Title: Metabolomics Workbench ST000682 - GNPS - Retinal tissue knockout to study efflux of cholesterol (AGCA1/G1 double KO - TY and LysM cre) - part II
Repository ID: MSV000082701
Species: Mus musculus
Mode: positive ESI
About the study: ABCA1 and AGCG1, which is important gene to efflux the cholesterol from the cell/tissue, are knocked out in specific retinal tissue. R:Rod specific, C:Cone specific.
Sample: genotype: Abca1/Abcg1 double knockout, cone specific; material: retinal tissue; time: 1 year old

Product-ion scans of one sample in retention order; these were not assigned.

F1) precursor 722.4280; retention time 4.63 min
# mass  intensity (%)
722.4263  100
621.3104  45
623.3191  28
102.1286  20
511.1951  5
567.2531  5
622.3121  5
510.1908  3
509.1835  3
565.2444  3
683.3772  2
417.1596  2
566.2491  2
335.1748  1

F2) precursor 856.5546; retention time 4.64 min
# mass  intensity (%)
722.4308  100
621.3109  74
623.3158  11
509.1889  7
671.5005  7
565.2499  5
722.3644  2
567.2553  2
335.1815  2
511.1958  2
433.1548  1
622.3088  1
453.1353  1

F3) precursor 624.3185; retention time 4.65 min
# mass  intensity (%)
624.3198  100
565.2501  45
509.1863  33
568.2555  14
512.1937  14
453.1223  11
223.0520  10
511.1908  9
279.1140  7
567.2557  4
456.1332  3
335.1774  3
397.0615  3
455.1280  3

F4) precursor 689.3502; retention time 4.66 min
# mass  intensity (%)
659.2654  100
509.1857  89
621.3130  39
453.1230  31
565.2480  16
397.0628  5
279.1178  4
433.1485  4
223.0516  3
69.0455  3
335.1797  3
271.2111  2
241.0565  1

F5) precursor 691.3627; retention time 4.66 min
# mass  intensity (%)
659.2641  100
509.1867  69
621.3093  37
453.1268  29
691.3627  25
71.0615  16
689.3409  12
565.2438  12
335.1781  4
279.1118  4
433.1590  4
621.3534  2
397.0544  2
689.3828  2

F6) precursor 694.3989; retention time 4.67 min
# mass  intensity (%)
694.4002  100
659.2648  48
509.1829  32
579.5275  26
74.0981  21
621.3077  20
691.3608  16
453.1236  11
565.2484  6
689.3422  5
622.3089  3
433.1487  1
569.2400  1
279.1212  1

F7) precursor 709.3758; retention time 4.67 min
# mass  intensity (%)
694.4006  100
88.1139  98
579.5371  38
659.2638  34
621.3105  28
509.1820  25
89.1173  22
691.3667  14
453.1259  7
565.2518  6
707.1598  6
689.3543  5
694.5436  4
89.0724  4

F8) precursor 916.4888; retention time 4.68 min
# mass  intensity (%)
621.3080  100
709.4152  68
638.3352  49
565.2466  7
760.5776  6
509.1880  5
385.2715  5
694.3983  4
916.4998  4
361.2723  4
717.3790  3
860.5088  2
240.1334  2
659.2673  1

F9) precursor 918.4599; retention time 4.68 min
# mass  intensity (%)
621.3098  100
709.4138  35
638.3347  34
918.4639  27
503.1801  12
565.2458  9
622.3155  4
509.1832  4
623.3161  4
831.4201  4
760.5900  3
916.4922  3
639.3417  3
640.3452  2

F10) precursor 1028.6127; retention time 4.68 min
# mass  intensity (%)
621.3088  100
638.3362  36
918.4664  29
503.1844  16
709.4150  16
565.2491  7
831.4285  6
623.3162  5
509.1870  5
1028.6118  3
622.3207  3
760.5882  2
916.4875  2
639.3450  2

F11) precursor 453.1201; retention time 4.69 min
# mass  intensity (%)
453.1223  100
223.0533  57
241.0634  18
159.0742  17
147.0183  14
141.0670  12
397.0508  12
175.0250  9
397.0706  8
240.1755  7
128.0634  6
57.0750  4
131.0908  4
130.0787  3

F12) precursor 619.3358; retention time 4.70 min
# mass  intensity (%)
509.1857  100
453.1216  31
223.0527  28
397.0582  7
279.1167  5
241.0641  5
297.1307  3
141.0703  2
159.0804  1
175.0148  1

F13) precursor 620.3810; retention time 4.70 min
# mass  intensity (%)
509.1847  100
453.1234  25
223.0523  19
397.0625  9
279.1161  5
241.0626  5
297.1229  3
565.2474  2
159.0822  1
175.0127  1
569.2419  1
527.2176  1

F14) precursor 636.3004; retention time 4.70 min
# mass  intensity (%)
509.1832  100
453.1238  24
621.3094  13
223.0537  12
397.0607  5
279.1162  4
241.0620  4
619.2867  4
569.2387  3
565.2314  2
239.0547  2
507.5706  1
271.2050  1
621.3391  1

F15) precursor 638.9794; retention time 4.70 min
# mass  intensity (%)
622.3129  100
566.2498  49
509.1842  45
621.3094  43
510.1875  40
565.2473  26
453.1222  15
335.1769  14
454.1262  13
336.1806  11
279.1143  11
223.0514  10
271.2054  8
280.1174  7

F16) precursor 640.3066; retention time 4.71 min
# mass  intensity (%)
623.3168  100
567.2542  38
511.1916  33
510.1893  33
566.2522  16
622.3144  15
454.1270  11
455.1294  9
509.1860  8
336.1815  7
280.1188  6
223.0521  6
279.1150  5
337.1843  5

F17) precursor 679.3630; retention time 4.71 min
# mass  intensity (%)
679.3619  100
624.3218  16
59.0635  12
512.1957  4
568.2577  3
511.1928  3
677.1940  2
641.3490  2
621.3046  1
567.2523  1
455.1303  1
623.3168  1
456.1311  1
510.1870  1

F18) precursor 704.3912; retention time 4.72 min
# mass  intensity (%)
679.3614  100
695.5005  50
695.4037  13
580.5329  7
621.3120  2
84.0824  1

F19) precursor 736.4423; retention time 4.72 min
# mass  intensity (%)
679.3641  100
724.4291  52
695.5007  41
623.3179  37
724.3823  32
116.1433  18
695.3968  16
683.2368  13
622.3149  12
621.3089  11
683.2111  6
724.2883  6
644.3004  4
580.5433  4

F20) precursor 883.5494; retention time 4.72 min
# mass  intensity (%)
698.5121  100
696.5060  28
697.5085  23
679.3637  16
724.4240  11
695.5009  10
623.3162  7
736.4412  5
683.2300  3
724.3544  2
622.3163  2
695.4029  2
621.3047  2
386.2761  1

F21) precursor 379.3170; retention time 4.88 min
# mass  intensity (%)
379.3207  100
250.0844  15
232.0759  7
59.0633  4
296.1626  4
295.1634  3
250.9724  3
236.1384  3
296.1999  3
329.3201  2
232.9626  2
127.0850  2
361.3555  2
277.0000  2

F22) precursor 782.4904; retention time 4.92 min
# mass  intensity (%)
782.4998  100
597.4875  74
724.3201  39
313.2737  8
764.5286  3
184.0727  2
723.5029  2
641.4637  1
372.2523  1
724.5620  1
623.4857  1

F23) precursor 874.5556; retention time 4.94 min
# mass  intensity (%)
874.5678  100
597.4864  85
782.5033  58
724.3226  19
857.5148  11
313.2736  5
782.3702  5
764.5291  2
59.0633  1
787.4627  1

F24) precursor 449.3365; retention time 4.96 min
# mass  intensity (%)
413.2669  100
59.0633  97
449.3371  31
149.0243  26
301.1444  20
419.3149  16
275.1651  4
413.4280  3
366.2638  2
293.1822  2
419.3698  1
411.9524  1
413.3234  1
317.1156  1

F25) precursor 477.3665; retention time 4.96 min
# mass  intensity (%)
458.4212  100
325.3096  15
174.1488  13
413.2666  7
449.3380  6
156.1389  3
59.0634  3
440.4055  1

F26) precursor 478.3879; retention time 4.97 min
# mass  intensity (%)
458.4211  100
88.1136  62
478.3911  16
325.3100  12
413.2679  6
449.3384  5
174.1500  5
59.0633  1
156.1364  1
301.1368  1

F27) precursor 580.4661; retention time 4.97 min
# mass  intensity (%)
458.4185  100
478.3871  30
413.3035  15
325.3050  10
301.1396  9
580.4633  9
302.1436  7
413.2635  6
59.0635  5
133.0630  5
449.3308  4
477.3778  4
174.1500  2
477.2498  2

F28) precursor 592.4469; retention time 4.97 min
# mass  intensity (%)
592.4525  100
458.4196  40
478.3906  10
413.3040  10
580.4564  6
302.1439  6
301.1416  5
325.3119  4
580.4007  2
534.3574  1
449.3510  1
477.3888  1
580.5419  1
590.5679  1

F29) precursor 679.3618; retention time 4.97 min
# mass  intensity (%)
679.3642  100
592.4520  49
59.0631  11
458.4206  9
478.3914  3
413.3057  2
302.1468  1
580.4720  1
301.1410  1
325.3093  1
677.2176  1
449.3430  1
580.4044  1
590.5801  1

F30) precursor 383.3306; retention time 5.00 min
# mass  intensity (%)
354.3730  100
383.3304  27
301.1408  10
284.2964  8
337.2169  6
149.0231  4
354.2941  3
380.2681  3
251.0410  2
301.1605  2
363.3051  1
354.2469  1
195.1274  1
209.0880  1

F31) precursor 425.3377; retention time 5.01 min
# mass  intensity (%)
354.3698  100
383.3338  53
301.1411  23
425.3349  20
412.2857  11
284.2993  10
395.3788  9
395.3951  8
412.4341  7
337.2284  6
363.3148  6
395.2579  5
354.2477  5
337.3060  4

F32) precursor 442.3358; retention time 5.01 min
# mass  intensity (%)
354.3732  100
425.3405  45
383.3283  31
301.1399  18
383.3501  13
412.2824  10
425.2150  9
412.4214  9
412.3911  8
395.3891  7
284.2957  7
395.2573  6
383.2413  6
175.1323  6

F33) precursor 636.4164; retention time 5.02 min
# mass  intensity (%)
619.2879  100
354.3708  71
383.3312  40
425.3334  26
636.4205  22
520.4357  18
301.1409  14
563.2380  13
520.3387  10
442.3375  10
464.3677  10
412.2852  10
442.3017  9
395.3810  9

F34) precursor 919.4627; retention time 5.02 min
# mass  intensity (%)
619.2947  100
919.4529  50
636.4271  39
354.3727  31
636.3273  27
798.5079  26
563.2274  24
552.3437  20
383.3316  17
503.1826  17
504.1917  17
636.4648  12
636.4948  12
770.4995  12

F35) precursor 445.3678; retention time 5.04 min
# mass  intensity (%)
149.0235  100
433.3289  68
275.1647  12
307.1852  8
205.0877  7
313.1414  6
293.1756  6
371.2304  5
279.1582  4
433.3757  4
167.0368  4
433.1399  4
433.2145  4
191.0737  3

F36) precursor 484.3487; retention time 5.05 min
# mass  intensity (%)
433.3311  100
149.0229  78
445.3671  27
433.1984  12
307.1899  9
445.2802  8
275.1819  8
313.1521  8
101.0644  8
371.1607  7
167.0329  7
289.1764  7
165.0873  5
371.2082  5

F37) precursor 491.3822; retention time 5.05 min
# mass  intensity (%)
59.0633  100
433.3320  81
491.3877  45
149.0235  39
313.1431  19
275.1670  12
445.2820  9
357.3072  8
101.1073  8
139.0686  7
467.4003  7
445.4128  6
433.3729  6
484.4067  5

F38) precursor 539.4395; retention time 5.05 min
# mass  intensity (%)
433.3367  100
491.3854  63
522.4185  30
149.0228  20
191.1049  18
371.2060  16
467.3301  13
313.1442  12
206.1192  12
149.0958  11
59.0616  11
491.3107  10
252.1228  10
234.1125  9

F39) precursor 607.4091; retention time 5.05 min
# mass  intensity (%)
491.3933  100
607.4055  79
522.4200  77
433.3443  75
433.3247  46
539.5339  45
59.0633  42
252.1209  35
474.2835  33
484.3487  31
539.4752  30
191.1055  29
491.4311  29
539.4385  24

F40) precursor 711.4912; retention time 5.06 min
# mass  intensity (%)
675.5461  100
711.4949  97
184.0736  55
675.4279  14
59.0629  10
607.4365  2
433.3404  2
522.4192  2
607.3978  2
539.4503  1
491.3859  1
445.3780  1
657.5352  1

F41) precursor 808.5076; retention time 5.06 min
# mass  intensity (%)
711.4991  100
675.5410  63
808.5122  21
623.4945  19
184.0725  13
675.4268  9
433.3299  2
711.4040  2
711.6028  2
491.3888  2
339.2917  1
607.4521  1
522.4247  1

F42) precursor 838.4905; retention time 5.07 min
# mass  intensity (%)
711.4969  100
838.4786  89
339.2887  61
675.5439  58
385.2740  42
623.5049  41
808.5150  34
821.5311  17
675.4220  10
803.5263  5
184.0729  5
653.5442  4
808.5878  3
803.4984  3

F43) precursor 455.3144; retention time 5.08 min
# mass  intensity (%)
455.3170  100
414.2766  29
385.3372  19
385.2756  18
59.0639  16
385.1818  15
385.2986  9
143.0722  6
385.2191  6
368.2599  6
177.1400  5
261.1021  5
261.1409  5
414.2475  4

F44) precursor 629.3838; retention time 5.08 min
# mass  intensity (%)
455.3112  100
59.0620  25
414.2697  17
385.2831  17
385.3443  15
629.3870  13
261.1241  9
368.2696  8
385.2380  6
368.3073  4
321.3262  4
149.0903  3
385.3245  2
129.1037  2

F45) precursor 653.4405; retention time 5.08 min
# mass  intensity (%)
455.3125  100
629.3786  47
119.0864  28
653.4340  27
629.4481  22
414.2624  18
629.4932  16
385.3427  13
636.3375  10
59.0639  10
385.3059  9
385.2733  8
368.2802  6
636.3118  6

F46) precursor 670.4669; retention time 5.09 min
# mass  intensity (%)
653.4481  100
670.4727  54
119.0853  51
519.3691  49
455.3112  46
385.2941  38
239.2369  19
501.3582  18
629.3956  16
653.3738  12
629.5172  10
368.2820  8
135.0797  8
629.3714  7

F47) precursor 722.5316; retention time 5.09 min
# mass  intensity (%)
722.5314  100
653.4454  41
184.0733  31
677.5344  18
519.3686  15
670.4647  15
385.2974  13
455.3134  10
677.3590  7
670.5056  7
677.4965  7
501.3593  6
239.2378  4
677.4418  4

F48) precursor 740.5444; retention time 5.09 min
# mass  intensity (%)
722.5278  100
184.0732  24
653.4484  17
722.4290  12
519.3757  9
501.3569  6
677.5055  6
740.5355  6
455.3123  6
677.5469  4
385.2961  4
670.4982  4
677.3408  3
670.4734  3

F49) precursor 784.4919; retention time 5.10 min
# mass  intensity (%)
722.5278  100
784.4965  22
184.0739  17
722.4299  17
740.5493  14
670.4728  14
643.4673  13
519.3749  9
740.4454  9
677.5482  9
385.2953  7
677.4910  6
643.4902  6
653.4535  6

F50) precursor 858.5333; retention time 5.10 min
# mass  intensity (%)
822.4988  100
817.5453  68
673.5143  52
688.3947  48
632.3358  20
722.5314  16
59.0625  14
576.2708  14
744.4550  13
784.4924  8
643.4708  6
219.1741  4
470.2274  4
722.4252  3

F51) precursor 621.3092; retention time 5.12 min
# mass  intensity (%)
621.3120  100
340.3588  47
509.1854  26
353.3598  21
565.2477  18
279.1136  7
223.0503  7
453.1234  7
335.1791  6
271.2060  5
415.1847  4
215.1454  2
353.1801  2
353.2807  1

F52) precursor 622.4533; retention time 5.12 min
# mass  intensity (%)
509.1830  100
340.3607  61
565.2504  57
453.1230  31
605.4194  31
353.3615  28
119.0861  24
622.4460  23
223.0524  20
335.1766  19
279.1156  17
271.2050  13
566.2510  12
605.3038  11

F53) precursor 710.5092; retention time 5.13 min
# mass  intensity (%)
678.5078  100
184.0733  32
710.5117  30
621.3107  12
622.3160  7
509.1898  3
605.4253  2
565.2515  2
692.5021  2
622.4420  1
340.3556  1
510.1904  1

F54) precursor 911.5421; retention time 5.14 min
# mass  intensity (%)
876.5560  100
726.5448  32
853.5590  13
184.0735  11
724.5370  8
725.5408  8
599.5080  1

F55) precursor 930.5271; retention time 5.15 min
# mass  intensity (%)
930.5267  100
911.5559  21
726.5460  15
876.5555  13
745.5175  11
853.5579  6
207.9975  5
724.5406  3
843.4926  3
723.5320  3
725.5406  3
927.5630  1

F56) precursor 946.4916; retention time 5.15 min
# mass  intensity (%)
930.5292  100
946.4944  25
745.5150  18
531.2193  12
911.5563  6
843.4978  5
859.4611  4
723.5381  4
207.9983  3
726.5513  3
876.5544  3
853.5522  1

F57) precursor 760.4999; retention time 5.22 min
# mass  intensity (%)
702.5629  100
760.5023  47
184.0737  43
619.4727  19
575.5030  15
701.5602  8
185.0754  4
743.4410  1
59.0633  1
391.2839  1

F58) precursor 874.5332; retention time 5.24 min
# mass  intensity (%)
874.5382  100
760.5837  14
691.4698  13
815.4631  12
702.5625  12
760.4992  6
619.4695  2
575.5038  2
184.0743  2
701.5618  1
871.7595  1
669.4879  1
599.4995  1

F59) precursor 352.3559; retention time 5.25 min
# mass  intensity (%)
301.1418  100
352.3572  38
149.0233  19
74.0976  5
59.0610  1
300.1817  1

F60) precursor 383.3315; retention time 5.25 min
# mass  intensity (%)
301.1404  100
352.3556  80
383.3298  28
149.0225  7
352.2519  2
352.2342  2
352.2889  2
300.1839  1
135.1150  1
335.1681  1

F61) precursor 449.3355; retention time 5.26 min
# mass  intensity (%)
413.2650  100
59.0634  77
301.1419  34
449.3402  29
352.3580  21
383.3316  16
413.4109  2
413.3809  2
58.9024  1
413.1919  1
352.2388  1

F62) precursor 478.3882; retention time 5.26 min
# mass  intensity (%)
413.2657  100
88.1132  79
449.3419  41
301.1429  34
352.3593  24
478.3853  19
383.3298  15
449.3863  3
413.3929  2
418.1731  2
88.0772  2
149.0230  2
352.2276  2
371.1074  2

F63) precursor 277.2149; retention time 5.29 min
# mass  intensity (%)
235.1698  100
261.1082  11
57.0748  11
261.1652  8
261.1291  6
159.0108  6
179.0984  4
158.0134  3
179.1133  2
123.0587  1
123.0431  1

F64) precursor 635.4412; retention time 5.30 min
# mass  intensity (%)
149.0232  100
523.2636  60
635.4448  59
391.2831  58
159.0804  38
59.0625  20
279.1599  17
167.0311  16
523.3255  11
159.0168  8
215.0854  8
131.0865  5
523.4725  4
191.0709  4

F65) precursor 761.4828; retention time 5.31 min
# mass  intensity (%)
736.5281  100
595.4680  11
184.0729  8
576.5053  6
718.5191  6
219.1741  5
635.4466  4
523.2635  2
632.3376  2
391.2827  2
736.4575  2
688.3936  1
311.2593  1

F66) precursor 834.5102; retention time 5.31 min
# mass  intensity (%)
834.5175  100
649.5172  53
693.4876  38
736.5243  37
761.5090  7
576.5054  6
595.4675  5
761.5825  3
219.1740  2
718.5186  2
635.4404  2
184.0727  1
632.3318  1
523.2607  1

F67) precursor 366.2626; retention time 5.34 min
# mass  intensity (%)
88.1133  100
340.3587  46
337.2240  3
149.0218  2
349.3477  2
331.3298  2
337.2017  1
279.0893  1
101.0606  1

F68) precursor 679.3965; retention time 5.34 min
# mass  intensity (%)
653.4413  100
670.4691  29
119.0858  9
59.0633  8
621.3501  7
519.3716  5
385.2961  4
533.3532  2
635.4213  1

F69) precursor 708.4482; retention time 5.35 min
# mass  intensity (%)
704.5237  100
701.5582  46
184.0732  39
679.3885  17
653.4411  10
88.1129  9
670.4716  3
621.3438  2

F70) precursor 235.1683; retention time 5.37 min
# mass  intensity (%)
235.1719  100
57.0728  32
179.1063  13
123.0429  3

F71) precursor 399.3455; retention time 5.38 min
# mass  intensity (%)
235.1695  100
317.1163  63
179.1072  61
299.1657  28
59.0635  24
317.1857  19
292.9840  19
143.0657  16
115.0795  15
340.3672  10
163.0721  9
274.9682  9
111.0426  8
161.0857  7

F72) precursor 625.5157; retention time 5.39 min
# mass  intensity (%)
625.5180  100
469.3605  29
447.3483  21
469.3248  14
339.2896  11
534.4507  5
149.0213  2
289.1840  2
59.0626  2
269.2291  2
534.3968  2
399.2612  1
307.1824  1
265.2515  1

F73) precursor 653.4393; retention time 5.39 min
# mass  intensity (%)
625.5197  100
653.4315  52
119.0862  25
469.3602  21
339.2896  13
469.3297  12
447.3416  10
625.4449  4
534.4534  4
447.3656  3
317.1222  1
625.3257  1
269.2290  1
393.3054  1

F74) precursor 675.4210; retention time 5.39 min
# mass  intensity (%)
625.5121  100
675.4155  71
653.4401  63
469.3577  21
447.3410  13
339.2908  10
119.0858  5
469.3185  5
653.5648  4
534.4527  3
653.3784  2
625.2944  2
533.3551  2
265.2596  2

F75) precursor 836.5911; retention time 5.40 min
# mass  intensity (%)
828.5495  100
800.5199  62
689.5578  58
778.5392  51
651.5274  32
184.0730  27
575.5100  15
760.5800  12
760.5131  11
741.4475  8
617.4552  8
625.5280  5
675.4260  5
650.5279  3

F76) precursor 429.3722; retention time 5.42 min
# mass  intensity (%)
429.3714  100
413.2656  41
165.0905  22
383.3311  11
301.1418  5
163.1114  4
205.1226  3
191.1047  3
149.0954  2
177.0902  2
219.1369  2
411.3596  2
175.1108  2
401.3437  1

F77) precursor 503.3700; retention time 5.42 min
# mass  intensity (%)
429.3724  100
413.2667  24
165.0889  23
503.3705  5
429.2390  4
383.3278  4
163.1101  3
205.1231  3
177.0929  3
301.1381  3
191.1053  3
428.0060  2
219.1360  1
233.1519  1

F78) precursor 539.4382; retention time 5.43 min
# mass  intensity (%)
429.3714  100
505.4379  27
413.2654  25
505.4008  16
503.3719  7
59.0618  7
165.0875  5
522.4198  4
383.3233  3
219.1364  3
411.3573  3
503.3886  3
503.4197  3
191.1108  3

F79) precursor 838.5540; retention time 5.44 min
# mass  intensity (%)
599.5044  100
788.5359  22
649.5189  13
728.5229  9
313.2733  9
771.5200  9
838.5587  8
730.5341  3
647.5014  3
821.5392  2
653.5430  2
766.5369  1
361.2767  1
184.0731  1

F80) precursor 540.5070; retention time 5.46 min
# mass  intensity (%)
264.2677  100
464.4457  78
482.4523  16
446.4348  13
252.2680  11
282.2794  9
203.1277  9
523.4003  7
427.3707  7
482.4850  5
447.4106  4
482.3999  4
434.4340  4
253.1171  4

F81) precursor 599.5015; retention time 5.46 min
# mass  intensity (%)
599.5023  100
264.2690  64
464.4462  49
313.2727  14
482.3359  8
282.2827  6
252.2642  5
446.4426  4
540.4677  4
203.1295  3
191.1096  3
482.4010  3
540.5223  3
427.3749  3

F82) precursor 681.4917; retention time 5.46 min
# mass  intensity (%)
599.5034  100
264.2681  33
464.4477  23
219.1749  16
313.2789  11
621.3071  5
446.4428  4
282.2802  4
540.4423  4
252.2724  3
203.1788  3
203.1250  3
313.2579  3
523.3814  3

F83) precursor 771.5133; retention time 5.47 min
# mass  intensity (%)
754.5391  100
730.5377  60
184.0732  33
599.5024  7

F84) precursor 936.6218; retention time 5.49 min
# mass  intensity (%)
878.5679  100
936.6221  30
900.5533  10
184.0733  10
717.4869  5
841.4807  4
875.7671  1

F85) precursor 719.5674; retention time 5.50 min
# mass  intensity (%)
719.5679  100
184.0737  77
692.5226  75
577.5167  2
692.3720  1
414.2759  1
701.5585  1

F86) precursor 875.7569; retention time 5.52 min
# mass  intensity (%)
854.5716  100
625.5186  34
810.5297  26
184.0734  14
615.5320  2
339.2951  1

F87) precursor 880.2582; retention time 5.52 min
# mass  intensity (%)
184.0734  100
185.0761  38
695.5029  18
186.0777  14
877.7692  13
854.5732  9
125.0003  4
810.5216  3
625.5192  3

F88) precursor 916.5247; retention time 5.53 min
# mass  intensity (%)
880.5776  100
916.5259  59
184.0732  19
857.4528  10
185.0762  6
695.5027  3
186.0780  2
879.5727  2
733.4571  1

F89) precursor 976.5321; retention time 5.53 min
# mass  intensity (%)
916.5247  100
976.5378  54
880.5740  52
857.4453  25
733.4607  3
695.5070  2
550.3339  2
878.5689  2

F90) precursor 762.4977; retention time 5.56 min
# mass  intensity (%)
762.5081  100
621.4878  68
704.5231  11
184.0733  7
337.2740  4
577.5115  3
647.5081  2
745.4686  1
335.2579  1

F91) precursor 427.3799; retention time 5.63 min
# mass  intensity (%)
203.1283  100
139.1157  96
121.1041  43
185.1198  33
203.1182  28
315.2412  26
71.0871  19
59.0709  15
101.0568  10
57.0715  7
55.0605  7
62.9841  4
57.0769  4
